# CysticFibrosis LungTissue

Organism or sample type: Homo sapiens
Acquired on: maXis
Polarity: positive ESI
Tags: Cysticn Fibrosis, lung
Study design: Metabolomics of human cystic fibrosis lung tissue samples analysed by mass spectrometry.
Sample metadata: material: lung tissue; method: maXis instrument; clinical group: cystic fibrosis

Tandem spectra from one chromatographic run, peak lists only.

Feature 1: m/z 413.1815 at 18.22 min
strong (>30%): 390.171 390.674
medium (5-30%): 277.094 189.042 382.184 391.171 233.069 350.863 207.055 145.016 391.687 362.279 328.880 373.743 354.811 394.257 310.865 369.882 288.174 222.047 321.398 360.861

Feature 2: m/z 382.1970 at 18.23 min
strong (>30%): 379.683 379.175 380.180
medium (5-30%): 380.666 252.875 319.888 233.076 335.658 145.017 345.932 374.185 330.195 350.145 352.869 314.365 218.092 364.147 219.108 348.295 366.039 379.283 237.119

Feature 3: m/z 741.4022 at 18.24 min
strong (>30%): 579.815 613.789 508.082 634.565 567.271 668.285

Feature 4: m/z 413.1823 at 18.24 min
strong (>30%): 390.171 390.677
medium (5-30%): 391.171 382.189 233.074 382.694 189.040 392.159 392.184 277.097 350.863 389.840 321.114 332.853 259.083 396.897 346.143 207.054 338.858 394.868 295.151 344.873

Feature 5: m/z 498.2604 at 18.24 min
strong (>30%): 498.254 476.731 478.736 495.258 487.959 489.488 234.253 348.414
medium (5-30%): 388.185 401.838 432.207 494.860 287.162 463.153 495.780 166.047 454.214 423.831 401.204 476.217

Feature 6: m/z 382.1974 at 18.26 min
strong (>30%): 379.176 379.680 380.183 260.106 204.089 189.038 324.868 293.858 253.877 233.075 336.885 373.198 265.864 328.887 366.340 357.663 283.164 357.689 147.023 318.862 182.077 272.925

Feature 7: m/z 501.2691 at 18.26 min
strong (>30%): 498.247 498.754 498.281 499.250 498.916 454.206 359.862
medium (5-30%): 463.488 462.500 377.307 266.071 432.203 186.069 489.511 307.098 460.804 386.957 471.220 314.153 498.350 420.842 499.759

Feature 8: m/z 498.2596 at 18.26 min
strong (>30%): 498.256 476.240
medium (5-30%): 477.185 405.668 467.202 432.209 191.095 392.152 432.902 400.101 452.834 321.120 334.128 392.835 418.509 340.008 366.911 226.100 454.737 466.841 436.195 476.741

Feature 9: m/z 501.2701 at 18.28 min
strong (>30%): 498.753 498.258 499.243 499.754 476.221 381.859 476.740 379.144 476.253
medium (5-30%): 351.166 284.845 420.049 490.889 454.722 454.141 386.789 354.868 429.307 464.818 396.824 383.858 470.138

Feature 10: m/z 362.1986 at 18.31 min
strong (>30%): 296.871 359.685 360.681 264.905 290.906 197.112 282.891 329.892 242.897 320.886 357.219 360.171 214.115 263.875 350.782 348.997 189.040 345.150 291.868 305.169 326.095 138.062

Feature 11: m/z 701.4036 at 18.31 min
strong (>30%): 701.393
medium (5-30%): 698.377 209.100 653.994
weak (<5%): 501.796

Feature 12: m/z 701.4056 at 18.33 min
strong (>30%): 566.793 585.151 505.040 185.159 398.805 237.128 453.293 492.091 228.141 352.220 560.104 678.314 129.107 227.101 602.753 209.104 212.095 596.264 699.187 446.863 428.858 410.829

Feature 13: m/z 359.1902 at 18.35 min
strong (>30%): 233.064 300.896 290.894 345.817 229.115 240.109 232.143 175.093 207.084 318.315 337.669 249.133 196.100 252.060 216.077 219.130 235.902 262.909 320.177 271.135 264.908 278.927

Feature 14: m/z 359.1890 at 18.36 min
strong (>30%): 359.185
medium (5-30%): 265.880 233.073 196.087 345.156 189.040 322.229 337.168 218.094 253.890 343.909 245.915 322.386 330.392 264.882 281.892 285.870 338.082 260.911 263.919 328.878 245.867

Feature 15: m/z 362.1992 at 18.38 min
strong (>30%): 233.076 360.184 359.680 160.039 346.131 290.894 264.903 300.887 259.090 254.925 318.888 320.884 263.913 144.090 334.066 352.057 284.917 345.147 359.190 263.881 261.882 282.885

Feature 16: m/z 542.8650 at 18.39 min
strong (>30%): 428.858 446.871 498.491 374.820 448.856 332.867 410.827 463.372 375.822 466.874 278.869 399.338 139.049 389.860
medium (5-30%): 480.480 441.065 517.237 535.832 367.376 359.862 444.264 419.230

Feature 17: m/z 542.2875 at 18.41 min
strong (>30%): 464.875 428.854 446.869 410.846 448.864 507.485 498.496 480.481
medium (5-30%): 501.006 466.869 509.998 514.818 509.433 429.035 535.795 340.195 390.363 314.851 467.352 533.465 454.141 517.492

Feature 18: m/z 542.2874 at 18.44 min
strong (>30%): 446.856 428.853 410.838 507.475 520.249 498.486 504.834 466.877 332.877 456.877 360.835 429.840 473.496 464.882 448.852 520.286 465.860 446.161 501.001 507.997
medium (5-30%): 419.351 510.986

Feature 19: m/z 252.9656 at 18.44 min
strong (>30%): 216.941 234.951
medium (5-30%): 198.932 221.923 163.957 217.943 235.948 199.937 232.940 185.912 140.923 203.916 228.030 241.801 217.969 205.807 230.929 239.952 240.931 190.969 239.913 208.921

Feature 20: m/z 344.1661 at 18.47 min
strong (>30%): 137.035 300.879 269.917 268.922 263.896 139.047 273.986 310.899 129.027 323.382 146.045 218.099 194.909 313.901 341.839 159.048

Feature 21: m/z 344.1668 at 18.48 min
strong (>30%): 168.053 161.044 146.043 163.066 174.068 314.189 294.876 203.069 177.100 274.048 302.957 304.214 304.871 290.902 297.892 159.042 276.917

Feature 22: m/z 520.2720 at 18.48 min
strong (>30%): 520.267 480.477 498.488
medium (5-30%): 507.495 428.113 489.496 498.608 462.099 378.218 421.099 136.097 395.845 498.259 498.743 500.950 466.101 353.867 445.211 369.997 392.962 442.087 415.208

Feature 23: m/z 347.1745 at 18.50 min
strong (>30%): 290.894 288.887 344.158 312.890 301.356 344.675 322.908 300.252 306.868 221.873 278.902 291.923 231.916 281.884 317.334 317.869 305.240 178.015 216.911 264.119 225.092 266.207

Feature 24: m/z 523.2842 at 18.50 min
strong (>30%): 520.267 498.492 489.490 521.262 507.497 520.766
medium (5-30%): 521.766 480.801 251.102 106.065 480.479 477.655 510.000 492.445 482.166 241.894 418.929 480.986 284.350 436.775 463.852 472.879

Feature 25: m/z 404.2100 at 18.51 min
strong (>30%): 369.261 394.215 329.244 223.931 329.814 335.890 400.193 292.915 308.923 346.402 396.115 253.128 277.897 368.196 311.023 316.941 401.196 300.871 318.884 323.857 364.920 401.705

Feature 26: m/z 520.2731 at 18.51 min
strong (>30%): 520.266
medium (5-30%): 498.509 498.250 454.819 481.979 498.763 507.496 417.859 438.734 120.078 81.078 456.750 476.118 500.730 166.064 233.071 474.393 476.283 117.091 376.458 409.493 375.969

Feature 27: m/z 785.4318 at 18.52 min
strong (>30%): 664.417 620.225 643.684 617.772 524.790 608.693 783.467

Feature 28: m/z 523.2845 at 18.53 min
strong (>30%): 520.263 520.771 521.271
medium (5-30%): 521.777 498.488 174.061 507.481 324.147 440.189 480.481 500.503 456.786 482.178 418.766 472.494 433.255 467.740 152.068 498.719 498.989 230.115 496.597

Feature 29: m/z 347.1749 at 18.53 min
strong (>30%): 290.896 299.903 345.171 227.028 311.878 251.912 318.017 260.913 145.030 345.141 206.893 304.967 300.919 319.399 234.890 285.911 302.880 203.079 212.922 247.874 310.900 138.043

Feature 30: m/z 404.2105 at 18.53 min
strong (>30%): 401.193 401.700 366.886 349.871 282.125 318.380 340.155 357.863 360.862 363.841 235.085 311.881 402.190 330.848 288.195 380.780 383.278 345.857 97.988 364.854 160.045
medium (5-30%): 214.916

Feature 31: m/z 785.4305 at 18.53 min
strong (>30%): 781.768 619.751 646.775

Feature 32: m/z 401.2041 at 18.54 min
strong (>30%): 401.198
medium (5-30%): 336.887 341.862 378.657 354.853 289.195 282.142 337.035 348.942 357.163 388.480 301.822 354.901 254.884 348.856 352.856 382.850 236.092 294.886 335.176 165.064 284.900

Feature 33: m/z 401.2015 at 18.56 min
strong (>30%): 277.095 379.178 379.684 260.107 371.832 291.133 165.065 212.924 360.183 328.397 384.953 225.088 339.840 217.104 317.823 318.018 253.910 319.374 380.888 160.062 336.196 373.859

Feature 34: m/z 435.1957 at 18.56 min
strong (>30%): 412.185
medium (5-30%): 412.683 404.204 233.068 413.176 396.886 378.853 405.203 404.713 145.017 432.851 360.868 413.667 292.157 268.874 306.339 368.676 396.859 386.195 314.853 408.207 348.915

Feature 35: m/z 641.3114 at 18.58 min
strong (>30%): 583.294 584.299 639.808 429.858 601.815
medium (5-30%): 473.717 602.324 525.277 525.405 147.031 585.299 446.840 587.486 182.056 509.222 518.284 625.773 152.105 551.052 521.443 492.246 103.052

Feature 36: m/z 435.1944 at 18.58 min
strong (>30%): 412.186 189.046
medium (5-30%): 233.066 277.093 404.201 412.685 378.871 314.874 413.193 414.862 404.696 368.882 435.191 403.848 259.082 358.856 314.851 381.866 388.852 368.672 415.192 145.017

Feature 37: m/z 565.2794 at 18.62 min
strong (>30%): 565.278 539.236 379.454 352.822 374.105 364.675 413.797 485.836 262.922 445.715 471.721 496.113 204.117 467.199 437.677 516.308 542.293 563.264 520.139 525.749 548.791 388.899

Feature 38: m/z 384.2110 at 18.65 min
strong (>30%): 310.883 260.911 364.900 329.888 309.919 282.887 233.067 382.685 290.888 382.102 158.116 263.146 346.889 250.204 170.210 254.892 282.856 199.111 263.877 262.908 312.883 330.399

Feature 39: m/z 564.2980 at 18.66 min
strong (>30%): 461.243 562.291 229.988 490.791 473.799 494.107 516.487 479.872 471.447 497.127 539.708 390.389 513.965 519.759 431.463 520.259 449.831 562.248

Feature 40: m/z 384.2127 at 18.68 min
strong (>30%): 382.197 351.119 348.107 260.918 313.833 381.692 314.840 282.886 254.885 320.886 381.188 275.858 311.850 382.099 360.178 310.846 345.935 361.103 305.271 213.937 230.941 330.922

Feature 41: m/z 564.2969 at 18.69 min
strong (>30%): 542.263 522.823 401.198 502.317 520.520 397.460 455.416 421.837 234.079 441.836 277.101 430.159 508.462 547.905 252.097 321.116 556.798 488.820 561.290 539.719 542.774

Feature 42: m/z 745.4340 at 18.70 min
strong (>30%): 129.103 187.138 688.307 149.079 607.762 679.748 481.930 82.986 635.692 523.182 560.132 576.096 713.634 88.053 360.699 691.471 623.545 139.173 715.819 183.153 742.394 373.191

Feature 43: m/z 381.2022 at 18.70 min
strong (>30%): 381.198
medium (5-30%): 287.786 290.909 152.058 277.093 373.697 210.004 332.360 270.130 338.353 351.392 363.013 186.872 317.094 361.364 330.406 338.884 264.885 305.834 219.124 266.038 284.141

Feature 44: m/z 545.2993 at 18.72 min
strong (>30%): 542.274 542.778 543.280 392.824 464.871 430.853 428.855 410.849 520.263 448.161 229.167 448.870 432.104 325.241 489.242 501.447
medium (5-30%): 304.074 350.863 476.291 447.522 277.103 409.195

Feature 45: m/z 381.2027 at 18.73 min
strong (>30%): 381.198 357.865
medium (5-30%): 233.071 336.214 356.877 293.865 152.058 351.354 337.169 325.874 359.877 303.831 373.233 241.143 308.877 336.888 293.914 306.140 326.899 343.190 361.187 315.880

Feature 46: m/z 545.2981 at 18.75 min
strong (>30%): 542.782 542.279 543.274 410.835
medium (5-30%): 520.257 428.849 350.862 229.156 472.804 464.878 446.871 543.788 430.863 350.889 411.841 394.828 189.050 392.831 332.877 467.803 507.503 417.403

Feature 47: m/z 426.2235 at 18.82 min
strong (>30%): 233.078 368.878 281.892 339.856 338.865 299.906 309.859 357.864 336.819 292.874 386.339 376.828 388.355 225.903 248.111 291.905 320.880 366.886 415.215 350.822 380.841 385.979

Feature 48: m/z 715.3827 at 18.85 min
strong (>30%): 129.099 329.117 353.355 152.131 653.855 514.808 623.203 645.438

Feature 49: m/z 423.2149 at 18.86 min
strong (>30%): 350.863 401.699 405.862 337.333 356.415 340.187 314.862 353.385 413.844 366.883 388.827 350.159 402.215 414.479 263.889 336.935 388.193 402.817 152.055 321.376 391.836 294.127

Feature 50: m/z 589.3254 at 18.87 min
strong (>30%): 586.302 587.295 587.795
medium (5-30%): 586.804 543.279 586.944 329.972 475.278 570.398 564.776 392.336 323.897 218.912 459.216 500.950 506.340 566.792 509.481 564.814 433.878 255.057 298.030

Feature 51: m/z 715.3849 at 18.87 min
strong (>30%): 657.357 670.666 712.336 133.082 685.295 658.411

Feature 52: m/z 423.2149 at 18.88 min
strong (>30%): 415.218 405.860 342.828 277.093 379.184 207.089 231.120 380.845 401.191 321.387 312.162 406.198 205.095 401.239 240.116 139.056 252.255 321.116 349.089 359.982 196.090 293.793

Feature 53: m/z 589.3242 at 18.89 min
strong (>30%): 586.301 586.807 586.787 507.769 587.806 587.304
medium (5-30%): 524.876 510.447 482.135 521.197 461.815 564.267 474.799 530.255 492.285 518.229 532.767 557.196 565.255 420.712 571.958 578.992

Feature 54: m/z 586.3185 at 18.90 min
strong (>30%): 584.271 568.762 526.489 529.898 305.165 491.091 564.293 511.908 324.120 466.776 472.800 484.290 490.210 508.239 522.737 576.474 554.437 429.848 565.261 512.276 553.295 564.795

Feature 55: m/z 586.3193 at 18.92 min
strong (>30%): 453.192 583.536 562.181 420.031 133.089 559.747 543.253 459.324 239.159 517.808 545.279 508.266 524.448 580.323 428.882 465.544 277.110 561.250 446.857 392.839 564.293 530.825

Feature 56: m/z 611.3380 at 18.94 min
strong (>30%): 564.254 587.246 608.321 332.864 347.183 574.278 466.166 235.102 609.257 515.946 197.097 314.055 530.763 609.308 608.804

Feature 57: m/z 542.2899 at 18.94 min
strong (>30%): 464.872 428.857 498.494 392.823 480.486 519.000 411.825 446.858 350.856 370.884 430.850 447.863 465.873 466.871 510.020 497.196 520.780 410.848 417.160 407.050 520.263 344.421

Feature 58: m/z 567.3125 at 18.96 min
strong (>30%): 564.294 564.795 565.297
medium (5-30%): 542.280 542.773 565.803 357.163 524.273 447.455 358.167 428.851 501.958 431.196 495.507 539.442 223.106 509.146 157.090 455.039 490.197 518.605 371.135

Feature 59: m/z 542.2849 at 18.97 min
strong (>30%): 446.871 498.495 410.829 314.866 392.835 177.113
medium (5-30%): 428.856 465.874 464.882 441.820 400.191 497.456 384.150 465.793 489.490 431.844 497.179 500.151 451.509 452.811 466.708 518.985

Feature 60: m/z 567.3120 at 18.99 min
strong (>30%): 564.291 565.291 564.796
medium (5-30%): 537.483 321.125 457.141 444.134 481.520 549.773 232.107 509.576 445.749 528.371 209.109 474.215 514.664 499.608 542.293 556.317 469.104 305.118 438.321

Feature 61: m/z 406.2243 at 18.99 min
strong (>30%): 391.181 389.846 391.843 329.861 373.127 189.049 357.859 403.220 145.017 233.067 319.899 365.058 374.159 389.195 304.327 386.659 298.113 349.889 403.711 351.352 196.082 217.107

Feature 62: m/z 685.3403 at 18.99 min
strong (>30%): 173.132 627.313 683.800 500.497 683.017 646.369 583.277 613.593 167.087 411.168 616.739 495.821 280.133 199.086 201.128 683.734 644.856 682.686 569.325

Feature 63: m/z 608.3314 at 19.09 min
strong (>30%): 528.808 605.286 600.340 606.281 490.593 586.383 606.591 370.300 480.169 498.316 514.570 292.898 299.164 120.083 390.343 480.317 575.758 526.768 203.098 264.892 365.651 536.371
